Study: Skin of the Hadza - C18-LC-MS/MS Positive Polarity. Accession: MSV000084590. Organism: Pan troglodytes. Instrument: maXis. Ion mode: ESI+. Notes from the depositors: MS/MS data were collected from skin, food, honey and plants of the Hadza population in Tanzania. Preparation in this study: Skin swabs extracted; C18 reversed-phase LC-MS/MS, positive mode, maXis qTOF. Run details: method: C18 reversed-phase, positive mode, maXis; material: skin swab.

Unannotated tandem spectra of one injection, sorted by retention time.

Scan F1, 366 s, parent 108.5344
strong (>30%): 98.513
medium (5-30%): 98.472

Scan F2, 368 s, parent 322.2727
strong (>30%): 144.994 164.939 191.090 205.058 215.036 220.148 236.971 276.085 300.083 320.248 320.334 322.268
medium (5-30%): 164.077 251.102

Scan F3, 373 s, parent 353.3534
strong (>30%): 81.880 99.038 101.948 123.113 213.198 246.954 291.093 295.277 300.913 331.299 337.299 353.353
medium (5-30%): 138.054 339.072

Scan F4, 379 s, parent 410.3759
strong (>30%): 115.092 154.980 259.017 270.079 291.267 295.154 298.137 333.207 351.354 371.152 372.196 410.374
medium (5-30%): 327.192 376.325

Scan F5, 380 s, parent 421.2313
strong (>30%): 115.075 167.054 175.065 221.054 282.226 302.042 321.138 327.191 340.923 342.267 376.287 381.120 419.173 419.283

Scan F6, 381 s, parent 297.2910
strong (>30%): 125.037 140.998 163.145 169.085 177.022 199.095 214.075 224.064 239.238 253.198 270.108 272.996 295.218 297.293

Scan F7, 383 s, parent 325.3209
strong (>30%): 325.322
medium (5-30%): 83.084 97.099 109.099 136.077 144.854 145.952 196.202 209.152 214.092 239.164 280.235 285.279 309.304

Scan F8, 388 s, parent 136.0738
strong (>30%): 136.073
medium (5-30%): 89.058 109.068 125.037 130.984 132.990

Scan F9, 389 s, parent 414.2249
strong (>30%): 301.140 301.186 302.139
medium (5-30%): 139.058 163.049 197.058 303.844 312.001 313.896 314.199 336.951 338.976 395.354 396.047

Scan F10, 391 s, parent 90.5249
strong (>30%): 79.017 83.440 85.519 87.505 87.935 88.023 88.451 90.522
medium (5-30%): 79.324

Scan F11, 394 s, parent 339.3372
strong (>30%): 114.089 155.113 305.232 323.737 339.336
medium (5-30%): 97.100 121.096 144.990 183.000 240.864 292.907 303.294 316.990 322.957

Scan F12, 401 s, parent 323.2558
strong (>30%): 98.985 109.097 153.006 196.188 199.151 200.176 245.073 247.244 265.261 278.133 279.973 284.274 321.259 323.253

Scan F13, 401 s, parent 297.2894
strong (>30%): 83.082 97.063 105.067 124.939 125.133 136.077 137.135 205.163 230.923 257.155 257.234 274.999 275.084 295.143

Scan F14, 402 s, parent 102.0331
strong (>30%): 79.016 88.022 97.028
medium (5-30%): 100.113

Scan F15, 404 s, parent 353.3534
strong (>30%): 83.938 142.161 143.092 265.195 281.263 309.287 313.309 331.301 332.305 351.349 353.354
medium (5-30%): 114.137 249.253 295.046

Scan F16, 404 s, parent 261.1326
strong (>30%): 125.029 144.995 146.087 159.121 162.008 163.154 180.020 203.037 204.019 204.075 261.135

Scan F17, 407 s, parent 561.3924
strong (>30%): 561.395
medium (5-30%): 208.971 218.922 301.078 318.099 385.179 422.134 423.156 498.494 506.194 507.492 541.126 558.439 559.177

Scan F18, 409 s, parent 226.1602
strong (>30%): 226.163
medium (5-30%): 97.095 97.989 114.091 117.979 143.051 143.990 145.108 184.117 185.131 187.118 207.146 215.148 221.144

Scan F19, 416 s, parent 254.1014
strong (>30%): 125.033 172.095 172.116 173.103 184.223 194.945 220.112 232.030 238.172 254.098
medium (5-30%): 159.987 190.944 210.146 239.152

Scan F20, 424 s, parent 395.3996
strong (>30%): 172.097 181.146 189.001 231.902 274.867 326.856 334.325 338.153 350.332 357.284 360.973 366.768 378.361 393.339

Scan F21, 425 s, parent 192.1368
strong (>30%): 83.017 97.065 119.049 147.090 157.093 167.978 172.949 174.952 192.136
medium (5-30%): 120.056 190.013
weak (<5%): 96.899 145.096 185.979

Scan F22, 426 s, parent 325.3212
strong (>30%): 243.134 325.320
medium (5-30%): 80.947 83.022 121.102 133.081 158.103 186.171 194.986 212.078 266.100 280.302 285.274 323.300

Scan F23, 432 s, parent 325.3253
strong (>30%): 325.327
medium (5-30%): 140.995 153.130 211.134 213.190 237.193 250.134 263.015 266.249 268.153 278.132 280.265 282.282 285.283

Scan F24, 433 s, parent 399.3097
strong (>30%): 399.311
medium (5-30%): 89.060 119.088 222.171 262.933 270.090 285.877 308.295 340.359 346.790 359.304 359.790 382.186 397.332

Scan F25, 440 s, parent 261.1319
strong (>30%): 261.130
medium (5-30%): 91.052 184.099 196.004 202.959 219.143 220.897 236.983 253.083
weak (<5%): 221.796

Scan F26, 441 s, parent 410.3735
strong (>30%): 171.157 208.084 306.181 319.298 322.343 338.343 373.235 391.273 396.244 410.379
medium (5-30%): 151.142 321.312 350.343 358.303

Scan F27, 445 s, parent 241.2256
strong (>30%): 172.094 178.977 196.151 200.204 211.138
medium (5-30%): 168.971 201.066 214.170

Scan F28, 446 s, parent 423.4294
strong (>30%): 100.089 111.114 150.090 167.182 184.172 193.191 295.269 309.299 316.855 336.359 350.347 381.386 394.335 423.434

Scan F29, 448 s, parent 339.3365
strong (>30%): 100.119 153.128 224.082 226.068 267.259 294.320 297.195 320.290 337.115 339.335
medium (5-30%): 95.081 225.190 279.264 299.204

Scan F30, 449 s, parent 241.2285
strong (>30%): 183.204 201.952 241.226
medium (5-30%): 223.128
weak (<5%): 102.102 166.058

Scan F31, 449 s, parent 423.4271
strong (>30%): 89.059 97.102 123.996 127.108 189.011 224.055 224.085 262.152 309.162 321.141 339.012 351.360 353.274 368.990

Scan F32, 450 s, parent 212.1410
strong (>30%): 83.019 119.043 130.088 131.962 195.120

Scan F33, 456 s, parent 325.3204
strong (>30%): 97.097 111.117 257.052 267.214 278.853 281.301 284.009 308.282 323.300 325.319
medium (5-30%): 175.110 195.175 282.303 283.172

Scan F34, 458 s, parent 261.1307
strong (>30%): 261.130
medium (5-30%): 175.123 176.124 177.123 203.141 217.894 219.148 220.021 225.101 242.165 244.898
weak (<5%): 181.213 183.089

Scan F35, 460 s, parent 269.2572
strong (>30%): 87.052 87.069 124.050 186.112 205.047 269.258
medium (5-30%): 97.101 125.101 168.192 220.900

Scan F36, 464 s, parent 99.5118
strong (>30%): 99.510
medium (5-30%): 88.186

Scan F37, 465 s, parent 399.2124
strong (>30%): 248.153 351.210 399.211
medium (5-30%): 100.078 164.927 226.118 243.074 269.225 332.273 350.350 351.848 353.274 358.182 392.150

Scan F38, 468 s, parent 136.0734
strong (>30%): 118.965 136.074
medium (5-30%): 95.051
weak (<5%): 105.100

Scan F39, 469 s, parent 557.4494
strong (>30%): 301.213 302.216 498.274
medium (5-30%): 155.056 229.107 245.842 279.933 303.212 421.235 497.281 519.264 555.277 555.367 555.465

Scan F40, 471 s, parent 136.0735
strong (>30%): 117.958 136.075

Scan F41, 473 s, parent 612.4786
strong (>30%): 80.951 190.111 201.071 230.104 230.155 267.152 274.837 337.130 368.106 406.020 409.171 469.201 512.216 610.914

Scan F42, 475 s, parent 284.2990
strong (>30%): 284.299
medium (5-30%): 114.095 135.102 149.129 153.135 155.060 181.162 183.174 213.200 214.217 225.164 226.167 248.251 261.899

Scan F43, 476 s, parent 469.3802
strong (>30%): 87.094 111.116 175.109 210.122 287.172 337.031 340.038 371.317 379.363 419.259 443.341 448.004 452.243 469.380

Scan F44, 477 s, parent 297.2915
strong (>30%): 85.099 95.088 124.075 184.890 185.140 233.897 257.248 258.255 275.261
medium (5-30%): 215.200 224.075 240.237 257.303 282.048

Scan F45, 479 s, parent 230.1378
strong (>30%): 87.042 110.100 153.128 172.085 172.104 188.931 189.110 189.139 190.901 207.135 213.115

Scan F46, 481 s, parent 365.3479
strong (>30%): 82.942 95.089 97.098 155.115 169.081 209.171 235.130 239.205 248.055 304.334 321.310 325.802 331.297 365.349

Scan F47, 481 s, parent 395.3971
strong (>30%): 115.958 129.065 153.088 162.913 199.026 207.043 268.116 350.347 355.293 365.354 386.273 393.212 393.367 395.395

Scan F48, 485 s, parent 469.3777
strong (>30%): 469.376
medium (5-30%): 89.060 136.077 172.100 206.896 216.923 223.205 246.123 263.968 297.285 301.071 356.226 385.350 467.192

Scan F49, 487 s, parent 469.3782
strong (>30%): 469.380
medium (5-30%): 162.910 216.927 220.143 254.098 255.052 299.003 304.154 304.772 359.311 362.870 425.754 463.309 466.483

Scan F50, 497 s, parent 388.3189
strong (>30%): 388.319
medium (5-30%): 125.939 133.086 171.030 188.924 195.985 218.184 257.237 274.106 290.093 304.111 346.162 349.927 369.182

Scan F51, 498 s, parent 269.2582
strong (>30%): 111.113 124.047 156.040 159.078 172.050 186.114 198.103 208.110 223.187 239.207 267.172 269.260
medium (5-30%): 172.090 187.119

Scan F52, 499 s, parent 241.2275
strong (>30%): 241.229
medium (5-30%): 95.083 106.950 114.138 141.032 154.164 167.172 168.140 176.988 182.044 182.071 183.207 187.095 201.981

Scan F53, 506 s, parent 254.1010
strong (>30%): 85.106 115.119 146.939 172.099 194.072 198.020 254.102
medium (5-30%): 169.096 187.117 212.116 214.166 227.096 237.140 239.153

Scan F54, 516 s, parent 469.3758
strong (>30%): 80.959 162.887 184.890 244.852 285.116 287.140 301.144 322.347 336.918 366.121 398.885 413.267 422.350 451.380

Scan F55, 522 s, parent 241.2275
strong (>30%): 113.136 142.162 159.103 184.885 223.172 241.227
medium (5-30%): 78.927 158.081 180.059 181.055 198.223 239.127 239.210
weak (<5%): 99.948

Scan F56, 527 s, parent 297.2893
strong (>30%): 154.060 185.166 211.121 213.122 247.244 256.262 297.291
medium (5-30%): 109.066 139.147 169.176 253.232 257.263 281.052 295.283

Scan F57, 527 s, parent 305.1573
strong (>30%): 305.157
medium (5-30%): 90.974 162.912 175.107 178.005 212.881 216.160 216.900 235.138 247.047 259.196 280.902 294.187 303.134

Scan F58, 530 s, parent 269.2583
strong (>30%): 269.259
medium (5-30%): 87.043 111.112 122.100 135.010 167.057 183.153 184.888 186.100 186.111 226.254 228.115 229.155 233.075

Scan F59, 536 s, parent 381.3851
strong (>30%): 294.096 381.387
medium (5-30%): 95.084 111.113 148.936 177.177 184.886 212.919 255.243 266.134 309.318 330.281 338.340 379.358

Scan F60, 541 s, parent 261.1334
strong (>30%): 261.134
medium (5-30%): 90.977 99.118 107.965 158.961 184.095 201.124 204.121 214.994 218.098 236.991
weak (<5%): 116.932 189.897 244.966
